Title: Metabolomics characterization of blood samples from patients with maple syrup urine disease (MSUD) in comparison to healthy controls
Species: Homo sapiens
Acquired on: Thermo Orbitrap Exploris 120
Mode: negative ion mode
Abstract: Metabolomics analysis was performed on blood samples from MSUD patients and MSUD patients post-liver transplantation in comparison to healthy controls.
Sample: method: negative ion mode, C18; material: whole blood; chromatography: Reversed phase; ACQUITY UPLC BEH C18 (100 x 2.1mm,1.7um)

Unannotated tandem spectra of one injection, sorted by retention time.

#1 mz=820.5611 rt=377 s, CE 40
(61.9873 84)
(78.9579 10)
(92.9265 6)
(168.0407 4)
(279.2347 6)
(281.2482 100)
(281.3190 4)
(282.2511 14)
(770.5681 41)
(771.5757 16)

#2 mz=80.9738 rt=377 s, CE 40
(80.9157 100)

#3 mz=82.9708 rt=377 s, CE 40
(54.8936 76)
(57.0611 100)
(59.9015 70)
(60.9990 86)
(64.0877 68)
(80.1043 66)

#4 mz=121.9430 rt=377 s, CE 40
(61.9872 100)
(75.0898 2)
(80.0953 2)
(121.9429 5)

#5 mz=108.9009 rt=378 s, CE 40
(80.1617 33)
(108.9011 100)

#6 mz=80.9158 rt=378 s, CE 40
(80.9157 100)

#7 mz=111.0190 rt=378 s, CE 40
(68.9948 46)
(83.7571 20)
(111.0192 100)

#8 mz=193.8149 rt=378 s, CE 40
(158.8458 10)
(160.8414 100)
(193.8151 4)

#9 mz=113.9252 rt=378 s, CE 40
(51.9862 1)
(97.9303 12)
(99.9005 2)
(99.9247 100)
(99.9461 1)
(113.9252 33)

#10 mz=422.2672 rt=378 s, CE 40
(78.9579 78)
(121.9998 5)
(138.0075 5)
(140.0112 24)
(196.0377 30)
(222.8981 5)
(225.2221 26)
(303.1256 8)
(339.1972 15)
(422.2684 100)

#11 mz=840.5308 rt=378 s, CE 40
(61.9871 65)
(78.9579 31)
(95.0513 12)
(110.8975 13)
(168.0440 11)
(253.2132 11)
(281.2491 74)
(301.2156 62)
(790.5380 100)
(791.5510 28)

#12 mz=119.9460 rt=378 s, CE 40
(61.9873 100)
(119.9464 3)

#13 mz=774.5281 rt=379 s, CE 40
(78.9580 8)
(168.0439 2)
(253.2172 100)
(254.2207 14)
(281.2510 4)
(282.2501 4)
(478.2881 2)
(714.5080 38)
(715.5099 16)
(716.5297 2)

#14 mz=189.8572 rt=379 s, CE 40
(61.9871 20)
(115.9198 3)
(143.8643 100)
(144.8651 3)
(145.8623 12)
(161.8747 13)
(189.8593 10)

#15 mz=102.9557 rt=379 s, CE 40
(74.9606 100)
(102.9542 99)

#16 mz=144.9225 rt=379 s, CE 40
(61.9873 100)
(100.9326 4)
(115.9196 3)

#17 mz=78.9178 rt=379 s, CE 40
(78.9178 100)
(78.9581 1)

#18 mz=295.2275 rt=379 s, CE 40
(61.9870 7)
(92.9267 6)
(119.9456 15)
(121.9432 5)
(141.1274 9)
(183.0118 13)
(249.2222 13)
(251.2343 6)
(253.2125 6)
(295.2291 100)

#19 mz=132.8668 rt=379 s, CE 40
(97.9303 4)
(99.9247 49)
(100.9328 17)
(101.9318 2)
(115.9197 100)
(115.9472 2)
(116.9201 15)
(117.9180 2)
(118.8998 2)
(132.8668 37)

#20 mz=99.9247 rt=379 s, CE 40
(99.9247 100)
(99.9510 1)

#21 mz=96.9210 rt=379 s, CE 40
(78.9577 36)
(96.9212 100)

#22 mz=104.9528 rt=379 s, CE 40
(53.4530 76)
(60.8704 74)
(64.2633 100)

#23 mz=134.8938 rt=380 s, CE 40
(99.9247 4)
(134.8938 100)

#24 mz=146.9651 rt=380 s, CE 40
(61.9873 100)
(146.9650 1)

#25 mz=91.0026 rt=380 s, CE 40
(53.4331 93)
(61.1455 100)

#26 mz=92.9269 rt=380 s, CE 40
(62.2972 1)
(78.1311 1)
(80.1189 1)
(92.9269 100)

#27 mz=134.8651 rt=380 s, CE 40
(99.9247 100)

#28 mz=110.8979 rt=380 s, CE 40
(68.9946 100)
(80.0716 37)
(110.8985 83)

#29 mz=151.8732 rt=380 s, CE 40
(78.9576 2)
(92.9269 18)
(94.9239 33)
(118.8987 9)
(120.8942 2)
(151.8732 100)

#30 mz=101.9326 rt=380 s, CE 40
(100.9246 34)
(101.9338 100)

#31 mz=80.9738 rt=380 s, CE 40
(80.9157 100)

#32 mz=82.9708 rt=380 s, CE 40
(51.2669 94)
(70.2000 100)
(75.7042 85)
(80.0617 87)

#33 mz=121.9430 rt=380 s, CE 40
(61.9872 100)
(94.0288 2)
(121.9428 5)

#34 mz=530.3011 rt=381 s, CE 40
(61.9874 2)
(78.9579 13)
(152.9963 2)
(168.0425 3)
(224.0681 9)
(255.2329 100)
(256.2357 16)
(305.2456 2)
(480.3088 83)
(481.3099 20)

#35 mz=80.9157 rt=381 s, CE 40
(80.9157 100)
(80.9380 1)

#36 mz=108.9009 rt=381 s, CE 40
(108.9008 100)

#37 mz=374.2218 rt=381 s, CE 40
(53.9212 30)
(86.0840 29)
(213.2092 94)
(239.2368 98)
(254.2676 32)
(296.2535 54)
(303.0609 59)
(374.2252 100)

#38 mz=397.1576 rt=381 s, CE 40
(130.0865 2)
(143.1184 2)
(170.0048 3)
(183.0115 27)
(183.0450 2)
(184.0176 4)
(197.0288 2)
(280.9121 2)
(339.1996 100)
(340.2038 16)

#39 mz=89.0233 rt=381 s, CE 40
(71.0127 2)
(80.0799 1)
(87.0070 2)
(89.0233 100)

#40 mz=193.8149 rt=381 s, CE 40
(158.8459 10)
(160.8414 100)
(193.8151 4)

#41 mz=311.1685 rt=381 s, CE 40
(61.9871 2)
(74.0236 2)
(119.9458 2)
(183.0116 39)
(184.0170 9)
(213.0916 3)
(213.1370 2)
(303.0562 2)
(303.1341 3)
(311.1687 100)

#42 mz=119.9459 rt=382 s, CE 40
(61.9872 100)
(119.9461 3)

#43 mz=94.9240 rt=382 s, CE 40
(62.9615 2)
(78.9579 6)
(94.9240 100)

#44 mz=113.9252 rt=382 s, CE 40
(97.9302 11)
(99.9247 100)
(99.9481 2)
(113.9252 32)

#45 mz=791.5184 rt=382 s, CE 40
(61.9873 100)
(78.9581 5)
(253.2180 24)
(254.2215 5)
(271.2270 6)
(279.2320 23)
(280.2351 10)
(740.5175 8)
(741.5359 17)
(742.5412 5)

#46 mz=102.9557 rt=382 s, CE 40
(70.2003 100)

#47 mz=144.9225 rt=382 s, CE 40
(61.9872 100)
(100.9326 4)
(115.9192 5)

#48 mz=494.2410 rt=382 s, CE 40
(78.9579 89)
(140.0109 38)
(152.9955 9)
(196.0371 47)
(239.2372 30)
(240.2432 5)
(375.2330 7)
(436.2827 100)
(437.2837 18)
(494.2378 44)

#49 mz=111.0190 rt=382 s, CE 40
(68.9946 76)
(100.6322 18)
(111.0187 100)

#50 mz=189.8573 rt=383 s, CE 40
(61.9877 17)
(78.9004 3)
(100.9320 3)
(102.9476 4)
(143.8643 100)
(145.8605 11)
(146.9350 4)
(161.8749 11)
(189.8570 11)

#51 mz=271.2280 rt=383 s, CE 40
(197.1903 1)
(221.1901 1)
(223.2063 4)
(225.2220 57)
(225.2630 1)
(226.2254 9)
(253.2168 2)
(271.2280 100)

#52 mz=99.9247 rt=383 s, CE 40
(99.9247 100)

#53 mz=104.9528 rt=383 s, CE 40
(54.9946 75)
(58.9038 94)
(59.9799 84)
(62.9175 94)
(80.0681 89)
(85.0586 77)
(89.0928 83)
(90.1164 78)
(90.9592 100)

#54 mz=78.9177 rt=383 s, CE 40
(78.9178 100)
(78.9589 1)

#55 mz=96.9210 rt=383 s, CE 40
(78.9577 45)
(96.9211 100)

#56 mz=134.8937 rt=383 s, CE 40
(99.9246 4)
(134.8937 100)

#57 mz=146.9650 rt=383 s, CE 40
(61.9872 100)
(146.9655 1)

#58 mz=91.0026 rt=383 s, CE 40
(83.6695 100)

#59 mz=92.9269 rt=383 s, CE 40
(61.4434 1)
(61.4923 1)
(92.9269 100)

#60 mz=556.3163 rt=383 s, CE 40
(61.9874 22)
(78.9577 12)
(152.9947 3)
(224.0675 7)
(256.2786 2)
(281.2483 100)
(282.2534 17)
(303.0832 4)
(506.3244 79)
(507.3276 16)

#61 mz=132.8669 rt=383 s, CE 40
(97.9300 5)
(99.9246 54)
(99.9468 2)
(100.9327 17)
(101.9325 2)
(115.9196 100)
(116.9201 15)
(117.9187 2)
(118.8988 4)
(132.8669 31)

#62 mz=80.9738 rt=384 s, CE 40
(80.9157 100)
(80.9377 1)

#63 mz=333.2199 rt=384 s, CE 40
(61.9872 31)
(100.0056 2)
(251.2383 24)
(252.2419 5)
(297.2433 100)
(297.3114 3)
(298.2471 17)

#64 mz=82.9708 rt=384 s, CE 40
(51.9521 87)
(52.0781 78)
(52.9899 81)
(54.0115 87)
(80.0714 100)

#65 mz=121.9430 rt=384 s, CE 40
(61.9872 100)
(63.9918 2)
(85.9048 2)
(121.9431 3)

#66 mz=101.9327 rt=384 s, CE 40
(50.7020 4)
(80.0693 5)
(101.9339 100)

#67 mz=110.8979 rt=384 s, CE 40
(52.1534 48)
(58.7718 43)
(68.9952 80)
(110.8981 100)

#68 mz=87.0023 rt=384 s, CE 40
(67.3951 1)
(71.0126 3)
(78.2871 1)
(80.0638 2)
(87.0023 100)

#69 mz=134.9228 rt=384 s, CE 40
(99.9247 100)

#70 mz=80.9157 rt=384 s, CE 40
(80.9157 100)
(80.9385 1)

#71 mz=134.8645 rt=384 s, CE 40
(99.9247 100)

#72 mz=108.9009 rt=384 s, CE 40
(80.1434 38)
(89.1358 41)
(108.9002 100)

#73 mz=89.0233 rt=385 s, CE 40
(50.9351 2)
(63.0698 1)
(71.0123 2)
(87.0072 2)
(89.0233 100)

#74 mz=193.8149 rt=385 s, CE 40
(158.8459 10)
(160.8414 100)
(193.8149 4)

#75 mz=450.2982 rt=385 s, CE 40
(50.0316 4)
(78.9579 72)
(140.0107 27)
(152.9958 5)
(196.0373 29)
(253.2073 6)
(253.2636 19)
(254.2600 4)
(255.2318 11)
(450.2988 100)

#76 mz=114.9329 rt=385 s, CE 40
(97.9305 1)
(99.9008 2)
(99.9247 100)
(100.9248 6)
(114.9331 6)

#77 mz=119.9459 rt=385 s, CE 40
(61.9872 100)
(119.9460 3)

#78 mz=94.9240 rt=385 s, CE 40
(70.0569 2)
(78.9577 5)
(94.9240 100)

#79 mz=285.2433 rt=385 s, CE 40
(55.0178 1)
(92.9269 4)
(94.9239 3)
(152.8832 1)
(211.2068 1)
(237.2217 4)
(239.2377 56)
(240.2414 9)
(267.2325 1)
(285.2433 100)

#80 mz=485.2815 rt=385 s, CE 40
(53.9175 3)
(54.0297 1)
(62.9629 5)
(78.9575 2)
(280.1222 2)
(303.1233 1)
(421.3132 2)
(469.2486 8)
(470.2554 2)
(485.2814 100)

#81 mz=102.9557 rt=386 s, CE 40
(55.6032 96)
(74.9602 94)
(92.3101 100)

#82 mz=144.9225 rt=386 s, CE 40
(61.9873 100)
(100.9325 3)
(115.9193 3)

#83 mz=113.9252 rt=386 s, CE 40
(97.9303 10)
(99.9247 100)
(113.9252 35)

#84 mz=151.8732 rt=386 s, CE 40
(69.9546 3)
(71.0764 3)
(80.1093 3)
(92.9268 29)
(94.9238 58)
(103.1320 4)
(109.0269 4)
(118.8988 12)
(120.8966 5)
(151.8733 100)

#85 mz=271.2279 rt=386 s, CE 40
(92.9267 1)
(94.9241 2)
(197.1906 1)
(221.1916 1)
(223.2061 3)
(225.2219 54)
(226.2254 8)
(253.2178 1)
(271.2278 100)

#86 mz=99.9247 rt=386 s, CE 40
(83.9301 1)
(99.9247 100)

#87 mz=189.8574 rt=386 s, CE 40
(61.9872 18)
(102.9481 3)
(143.8643 100)
(145.8611 13)
(161.8748 11)
(163.8719 2)
(189.8577 13)

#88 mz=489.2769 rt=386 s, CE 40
(78.9575 2)
(160.8404 2)
(162.8377 1)
(267.0800 5)
(268.0856 5)
(283.1100 100)
(284.1137 11)
(489.2770 5)

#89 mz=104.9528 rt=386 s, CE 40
(53.9935 85)
(56.9554 79)
(61.9797 100)
(83.9908 77)
(88.0048 100)

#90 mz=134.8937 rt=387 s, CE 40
(99.9247 4)
(134.8938 100)

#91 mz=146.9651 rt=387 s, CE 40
(61.9873 100)
(146.9654 2)

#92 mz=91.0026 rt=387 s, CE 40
(53.3433 93)
(61.6767 100)

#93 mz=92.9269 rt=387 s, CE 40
(92.9270 100)

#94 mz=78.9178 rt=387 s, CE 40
(78.9178 100)
(78.9396 1)
(78.9582 1)

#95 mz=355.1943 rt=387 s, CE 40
(61.9874 9)
(74.0235 6)
(92.9276 2)
(116.0337 3)
(119.9460 3)
(199.0067 35)
(200.0124 6)
(216.1512 3)
(275.2391 3)
(355.1951 100)

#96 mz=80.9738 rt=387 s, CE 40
(80.9157 100)

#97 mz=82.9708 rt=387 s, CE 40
(58.7931 96)
(68.1224 90)
(76.6256 92)
(80.0924 100)

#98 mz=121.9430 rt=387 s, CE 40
(61.9872 100)
(63.9911 2)
(121.9436 5)

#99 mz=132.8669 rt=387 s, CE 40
(97.9300 4)
(99.9246 36)
(100.9327 19)
(101.9323 3)
(115.9196 100)
(115.9497 2)
(116.9200 14)
(117.9183 3)
(118.8997 3)
(132.8669 31)

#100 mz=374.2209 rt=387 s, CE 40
(50.3876 77)
(67.3400 87)
(147.9640 100)
(169.7364 73)
(217.4960 91)
(303.0714 92)

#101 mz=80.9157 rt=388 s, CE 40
(80.9158 100)

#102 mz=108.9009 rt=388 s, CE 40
(73.3245 29)
(98.2684 25)
(108.9008 100)

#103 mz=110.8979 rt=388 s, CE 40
(68.9946 77)
(109.0180 31)
(110.8979 100)

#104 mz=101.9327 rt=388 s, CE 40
(61.9866 6)
(70.9609 4)
(101.9339 100)

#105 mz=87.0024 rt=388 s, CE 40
(71.0126 3)
(80.1272 2)
(87.0023 100)

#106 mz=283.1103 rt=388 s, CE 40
(92.9270 25)
(94.9247 7)
(150.8858 4)
(152.8831 2)
(208.8437 2)
(237.2231 2)
(239.2387 21)
(267.0800 13)
(268.0856 6)
(283.1105 100)

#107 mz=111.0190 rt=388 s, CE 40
(68.4345 14)
(68.9944 54)
(80.1427 16)
(111.0192 100)

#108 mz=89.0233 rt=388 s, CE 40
(71.0124 2)
(89.0233 100)

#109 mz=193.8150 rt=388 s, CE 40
(158.8458 10)
(160.8414 100)
(160.8919 1)
(193.8152 4)

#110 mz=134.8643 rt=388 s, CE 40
(99.9246 100)

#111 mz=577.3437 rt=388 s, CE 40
(61.9873 28)
(92.9268 20)
(94.9235 14)
(141.0819 9)
(146.0813 40)
(212.2305 38)
(277.1209 100)
(278.1268 12)
(303.1012 40)
(577.3422 22)

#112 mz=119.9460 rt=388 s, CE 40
(61.9873 100)
(119.9458 4)

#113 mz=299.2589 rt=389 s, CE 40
(59.0128 2)
(92.9272 2)
(94.9243 1)
(225.2234 1)
(251.2385 3)
(253.2536 51)
(253.2997 1)
(254.2568 9)
(281.2486 1)
(299.2589 100)

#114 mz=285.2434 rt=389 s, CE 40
(92.9270 40)
(94.9240 32)
(96.9209 3)
(145.8758 2)
(152.8826 7)
(210.8423 5)
(237.2218 3)
(239.2379 50)
(240.2419 9)
(285.2433 100)

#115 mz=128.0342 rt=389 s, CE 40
(61.9872 100)
(118.6343 10)
(128.0347 79)

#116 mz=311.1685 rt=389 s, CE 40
(61.9869 9)
(92.9269 8)
(94.9232 4)
(119.9463 12)
(121.9432 5)
(177.9031 3)
(183.0117 34)
(184.0176 9)
(264.3126 2)
(311.1688 100)

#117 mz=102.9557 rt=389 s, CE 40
(61.9873 100)
(102.9557 79)

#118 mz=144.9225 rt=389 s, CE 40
(61.9873 100)
(100.9324 2)
(115.9196 2)
